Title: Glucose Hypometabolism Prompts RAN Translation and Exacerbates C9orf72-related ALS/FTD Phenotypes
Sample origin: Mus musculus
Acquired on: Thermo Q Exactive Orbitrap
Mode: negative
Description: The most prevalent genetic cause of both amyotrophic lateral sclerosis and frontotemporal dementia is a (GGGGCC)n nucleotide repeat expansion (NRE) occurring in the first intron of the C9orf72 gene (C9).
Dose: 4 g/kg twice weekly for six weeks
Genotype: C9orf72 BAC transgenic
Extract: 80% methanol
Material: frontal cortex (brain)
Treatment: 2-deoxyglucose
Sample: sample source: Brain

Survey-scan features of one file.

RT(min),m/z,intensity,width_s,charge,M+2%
9.97,193.072,3.4e4,8,-,-
9.97,191.010,3.4e4,10,-,-
9.97,188.068,3.4e4,10,-,-
9.97,139.007,2.9e4,21,-,-
9.97,330.024,2.8e4,15,-,-
9.97,292.031,2.6e4,11,-,-
9.97,138.987,2.5e4,24,-,-
9.99,192.051,1.3e5,11,-,-
9.99,328.027,1.1e5,16,-,-
9.99,315.093,9.9e4,9,-,-
9.99,365.036,9.0e4,23,-,-
9.99,313.931,7.6e4,15,-,-
9.99,369.993,6.1e4,11,-,-
9.99,136.863,5.2e4,37,-,-
9.99,305.011,4.8e4,11,-,-
9.99,236.953,4.0e4,11,-,-
9.99,215.092,3.7e4,22,-,-
9.99,215.056,3.6e4,16,-,-
9.99,295.103,3.5e4,11,-,-
9.99,209.934,2.7e4,13,-,-
9.99,124.988,2.7e4,18,-,-
10.01,309.046,2.7e5,10,1,-
10.01,187.109,9.0e4,12,-,-
10.01,223.082,3.4e4,29,-,-
10.01,119.025,3.2e4,124,-,-
10.01,315.984,3.0e4,10,-,-
10.03,386.972,2.0e5,10,1,-
10.03,316.981,1.2e5,11,-,-
10.03,326.073,8.9e4,10,-,-
10.03,144.078,6.1e4,11,-,-
10.03,333.995,5.4e4,11,-,-
10.03,132.982,4.8e4,24,-,-
10.05,334.991,1.9e5,11,-,-
10.05,239.004,1.5e5,11,-,-
10.05,309.994,9.1e4,11,-,-
10.05,135.034,8.9e4,12,-,-
10.05,310.992,5.8e4,10,-,-
10.05,307.114,4.1e4,18,-,-
10.05,238.007,4.0e4,12,-,-
10.05,359.157,3.6e4,7,-,-
10.05,415.146,3.5e4,6,-,-
10.05,233.978,3.2e4,16,-,-
10.07,154.947,8.6e4,18,-,-
10.07,230.103,5.3e4,12,-,-
10.07,281.978,5.0e4,9,-,-
10.07,202.083,5.0e4,11,-,-
10.07,179.014,3.5e4,19,-,-
10.07,258.921,2.7e4,9,-,-
10.07,228.063,2.6e4,6,-,-
10.09,383.047,3.4e5,17,1,-
10.09,232.979,3.3e5,18,-,-
10.09,99.006,2.1e5,24,-,-
10.09,132.868,1.6e5,31,-,-
10.09,401.057,1.5e5,16,1,-
10.09,191.067,1.5e5,12,-,-
10.09,364.985,1.2e5,13,-,-
10.09,134.865,9.7e4,29,-,-
10.09,381.031,9.3e4,16,-,-
10.09,387.060,6.1e4,21,-,-
10.09,154.018,5.5e4,9,-,-
10.09,216.830,4.4e4,15,-,-
10.09,336.899,3.9e4,9,-,-
10.09,292.946,3.9e4,10,-,-
10.09,310.902,3.6e4,10,-,-
10.09,207.030,3.4e4,30,-,-
10.09,299.006,3.1e4,17,-,-
10.09,288.909,3.1e4,9,-,-
10.09,440.946,3.0e4,5,-,-
10.09,234.976,2.9e4,11,-,-
10.09,250.987,2.6e4,12,-,-
10.11,208.935,2.8e5,17,-,-
10.11,194.906,2.6e5,16,-,-
10.11,161.009,1.5e5,24,-,-
10.11,182.997,1.4e5,21,-,-
10.11,108.012,1.3e5,10,-,-
10.11,173.957,1.2e5,19,-,-
10.11,390.981,1.1e5,17,-,-
10.11,232.925,1.1e5,15,-,-
10.11,210.932,1.0e5,18,-,-
10.11,419.008,9.5e4,7,-,-
10.11,442.962,8.1e4,10,-,-
10.11,272.883,6.3e4,12,-,-
10.11,210.034,6.2e4,31,-,-
10.11,167.013,6.2e4,9,-,-
10.11,382.996,6.0e4,13,-,-
10.11,116.929,5.8e4,16,-,-
10.11,243.062,5.0e4,11,-,-
10.11,223.798,4.1e4,12,-,-
10.11,221.800,3.5e4,9,-,-
10.11,195.906,3.4e4,17,-,-
10.13,437.070,1.7e5,9,-,-
10.13,174.955,7.9e4,18,-,-
10.13,496.986,6.5e4,6,-,-
10.13,321.047,3.1e4,18,-,-
10.13,226.039,2.8e4,9,-,-
10.13,92.975,2.7e4,11,-,-
10.15,228.000,1.5e5,23,-,-
10.15,341.109,8.2e4,11,-,-
10.15,158.910,5.8e4,35,-,-
10.15,229.997,5.5e4,22,-,-
10.15,238.050,5.4e4,11,-,-
10.15,341.072,5.2e4,7,-,-
10.15,320.092,4.8e4,10,-,-
10.15,376.136,4.1e4,7,-,-
10.15,160.061,4.0e4,30,-,-
10.15,351.005,3.8e4,5,-,-
10.15,436.023,3.7e4,12,-,-
10.15,371.083,3.5e4,6,-,-
10.15,104.035,3.1e4,20,-,-
10.15,485.151,2.8e4,7,-,-
10.15,265.020,2.7e4,9,-,-
10.15,207.014,2.5e4,8,-,-
10.17,149.045,3.4e5,10,-,-
10.17,375.950,2.0e5,5,-,-
10.17,313.113,1.3e5,10,-,-
10.17,152.996,1.1e5,11,-,-
10.17,369.067,1.0e5,10,-,-
10.17,365.135,9.3e4,12,-,-
10.17,202.072,6.4e4,12,-,-
10.17,205.867,5.4e4,17,-,-
10.17,300.039,5.1e4,33,-,-
10.17,172.098,3.4e4,31,-,-
10.17,545.172,3.4e4,16,-,-
10.17,241.217,3.2e4,17,-,-
10.17,163.015,3.1e4,24,-,-
10.17,191.010,3.0e4,9,-,-
10.19,401.130,1.3e5,10,-,-
10.19,298.972,1.2e5,7,-,-
10.19,299.969,1.2e5,7,-,-
10.19,79.957,1.0e5,6,-,-
10.19,336.105,9.0e4,11,-,-
10.19,418.001,7.5e4,6,-,-
10.19,245.114,6.9e4,8,-,-
10.19,439.055,6.3e4,5,-,-
10.19,279.077,6.1e4,6,-,-
10.19,170.046,5.7e4,25,-,-
10.19,464.108,5.5e4,12,-,-
10.19,370.058,3.2e4,7,-,-
10.19,250.057,3.0e4,16,-,-
10.19,119.069,2.6e4,82,-,-
10.21,466.123,3.2e5,10,1,-
10.21,543.015,8.6e4,5,-,-
10.21,174.088,6.4e4,10,-,-
10.21,113.061,5.2e4,59,-,-
10.21,218.078,4.4e4,7,-,-
10.21,487.178,4.0e4,8,-,-
10.21,109.029,3.8e4,27,-,-
10.21,172.061,3.0e4,11,-,-
10.21,229.072,2.5e4,22,-,-
10.23,191.056,3.3e5,11,-,-
10.23,125.900,2.9e5,22,-,-
10.23,521.033,1.7e5,25,-,-
10.23,372.970,9.8e4,13,-,-
10.23,401.946,9.5e4,6,-,-
10.23,646.048,9.2e4,5,-,-
10.23,313.004,6.0e4,6,-,-
10.23,387.108,5.8e4,7,-,-
10.23,277.086,5.2e4,7,-,-
10.23,180.030,4.1e4,21,-,-
10.23,275.088,3.9e4,11,-,-
10.23,112.015,3.7e4,16,-,-
10.25,170.997,2.3e5,34,-,-
10.25,211.001,1.8e5,11,-,-
10.25,103.004,1.6e5,14,-,-
10.25,293.997,1.1e5,15,-,-
10.25,118.918,9.5e4,11,-,-
10.25,203.997,8.2e4,7,-,-
10.25,771.062,7.3e4,7,-,-
10.25,103.957,6.7e4,16,-,-
10.25,257.078,5.9e4,11,-,-
10.25,262.093,5.1e4,13,-,-
10.27,156.998,1.3e5,142,-,-
10.27,144.823,1.2e5,12,-,-
10.27,936.602,8.6e4,9,-,-
10.27,149.024,7.7e4,19,-,-
10.27,303.051,7.6e4,9,-,-
10.27,166.044,7.3e4,11,-,-
10.27,157.006,7.0e4,5,-,-
10.27,167.044,6.7e4,13,-,-
10.29,181.038,1.2e5,11,-,-
10.29,129.092,1.1e5,185,-,-
10.29,101.072,1.1e5,11,-,-
10.29,145.303,7.9e4,11,-,-
10.29,321.065,6.4e4,11,-,-
10.29,256.236,6.4e4,34,-,-
10.31,109.041,3.4e5,24,-,-
10.31,163.025,3.1e5,14,-,-
10.31,125.035,2.5e5,18,-,-
10.31,175.061,1.8e5,15,-,-
10.31,249.034,1.6e5,9,-,-
10.31,411.983,4.0e4,15,-,-
10.31,244.070,3.3e4,27,-,-
10.31,415.145,3.2e4,11,-,-
10.33,374.036,3.1e5,9,-,-
10.33,250.020,2.9e5,11,-,-
10.33,122.025,2.5e5,16,-,-
10.33,188.056,8.2e4,9,-,-
10.33,121.039,8.0e4,67,-,-
10.33,286.978,7.5e4,13,-,-
10.33,368.044,3.5e4,12,-,-
